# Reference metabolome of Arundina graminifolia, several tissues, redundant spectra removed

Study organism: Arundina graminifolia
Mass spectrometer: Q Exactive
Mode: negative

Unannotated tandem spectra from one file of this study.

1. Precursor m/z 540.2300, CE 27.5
61.9883	100

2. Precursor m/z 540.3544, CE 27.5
61.9883	100
228.0453	6
255.2322	5
64.0309	4
116.0122	4

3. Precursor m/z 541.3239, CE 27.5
88.9881	100
61.9883	95
60.9931	16

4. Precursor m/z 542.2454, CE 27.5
61.9883	100

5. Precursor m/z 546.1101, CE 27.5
61.9883	100
88.9881	5

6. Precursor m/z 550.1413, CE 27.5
61.9883	100

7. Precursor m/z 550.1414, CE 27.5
61.9883	100

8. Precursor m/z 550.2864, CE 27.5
61.9883	100

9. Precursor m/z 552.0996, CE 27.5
61.9883	100
243.1025	20
489.1041	14
244.1058	12
284.0327	11
255.0301	10
285.0403	7
227.0710	6
227.0356	5

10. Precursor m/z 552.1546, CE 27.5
303.0695	100
465.1223	99
288.0461	84
273.0226	26
245.0277	17
287.0381	16
466.1263	9
61.9883	7
304.0726	6
552.1529	6
59.0138	5
71.0139	4
101.0245	4
289.0499	4

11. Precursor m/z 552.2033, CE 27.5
78.9590	100
61.9883	66
152.9959	49
552.2032	44
196.8948	38
255.2329	34
179.8921	18
516.1825	17
99.9258	16
115.9208	15
141.9601	14
534.1934	10
409.2363	9
452.2775	9
178.8841	8
114.9493	8
180.9002	8
492.1581	7
475.1543	7
235.9187	6
205.9311	5
96.9697	5

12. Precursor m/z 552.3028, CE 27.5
61.9883	100
80.9652	5

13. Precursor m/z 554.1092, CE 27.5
61.9883	100
491.1144	20

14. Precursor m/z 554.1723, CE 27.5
61.9883	100

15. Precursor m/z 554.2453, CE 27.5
61.9883	100

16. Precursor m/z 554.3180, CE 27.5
61.9883	100
80.9652	6

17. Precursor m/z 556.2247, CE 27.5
61.9883	100

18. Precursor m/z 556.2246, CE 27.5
61.9883	100

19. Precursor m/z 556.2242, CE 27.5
61.9883	100

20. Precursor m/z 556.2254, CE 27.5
61.9883	100

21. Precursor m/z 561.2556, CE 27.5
279.2329	100
61.9883	75
476.2779	25
561.2550	17
78.9590	9
280.2365	7

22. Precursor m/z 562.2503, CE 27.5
61.9883	100
59.0138	7
256.0748	6
271.0975	4

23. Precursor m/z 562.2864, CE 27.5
61.9883	100
121.0295	10
179.0352	8

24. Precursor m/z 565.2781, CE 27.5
61.9883	100
59.0137	34
165.0556	30
70.8802	23
293.2124	13
179.0724	12
82.9539	11
374.3387	10
258.0347	8

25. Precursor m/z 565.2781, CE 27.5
61.9883	100
59.0137	30
293.2131	16
371.1540	15

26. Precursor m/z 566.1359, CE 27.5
61.9883	100

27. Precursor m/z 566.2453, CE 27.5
61.9883	100

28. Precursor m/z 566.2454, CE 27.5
61.9883	100

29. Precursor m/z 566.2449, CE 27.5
61.9883	100

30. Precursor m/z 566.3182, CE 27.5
61.9883	100

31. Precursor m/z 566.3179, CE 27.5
61.9883	100
281.2482	4

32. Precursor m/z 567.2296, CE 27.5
88.9881	100
60.9931	15
89.0245	8
61.9883	5

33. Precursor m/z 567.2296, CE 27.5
88.9881	100
60.9931	15
89.0245	8
61.9883	5

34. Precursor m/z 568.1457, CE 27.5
61.9883	100

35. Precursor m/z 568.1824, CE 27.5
61.9883	100

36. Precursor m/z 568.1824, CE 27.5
61.9883	100

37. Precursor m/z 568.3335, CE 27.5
61.9883	100

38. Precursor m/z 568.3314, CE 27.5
61.9883	100

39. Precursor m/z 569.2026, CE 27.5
177.0557	100
162.0323	95
150.0323	10
165.0557	8
61.9883	6

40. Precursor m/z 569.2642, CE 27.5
116.9286	100
99.9258	10

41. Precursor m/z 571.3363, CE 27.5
61.9883	100
78.9590	6
152.9959	6
255.2333	5

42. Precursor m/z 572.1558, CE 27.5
61.9883	100

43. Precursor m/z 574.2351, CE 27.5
61.9883	100

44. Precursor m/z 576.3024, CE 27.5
61.9883	100
80.9652	7

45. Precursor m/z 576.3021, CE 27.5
61.9883	100

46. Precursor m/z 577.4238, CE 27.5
277.2172	100
577.4239	43
278.2208	6

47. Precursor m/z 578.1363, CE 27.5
61.9883	100

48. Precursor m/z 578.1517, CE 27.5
61.9883	100
253.0504	4

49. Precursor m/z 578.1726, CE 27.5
61.9883	100

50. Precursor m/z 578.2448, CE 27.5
61.9883	100

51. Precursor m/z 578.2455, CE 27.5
61.9883	100
285.0404	19
255.0299	5
284.0327	5

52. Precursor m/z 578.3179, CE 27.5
61.9883	100

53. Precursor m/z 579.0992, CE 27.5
88.9881	100
60.9931	18
61.9883	11
59.0138	5

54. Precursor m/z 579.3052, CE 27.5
61.9883	100

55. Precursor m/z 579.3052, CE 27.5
61.9883	100

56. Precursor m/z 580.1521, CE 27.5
61.9883	100

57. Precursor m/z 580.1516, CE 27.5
61.9883	100

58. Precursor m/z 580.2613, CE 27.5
61.9883	100

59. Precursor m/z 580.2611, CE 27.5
61.9883	100
59.0138	4

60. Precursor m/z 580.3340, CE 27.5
61.9883	100

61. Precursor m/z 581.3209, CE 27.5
61.9883	100

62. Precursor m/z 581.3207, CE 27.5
61.9883	100

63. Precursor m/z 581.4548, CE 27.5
279.2328	100
581.4557	41
280.2369	5
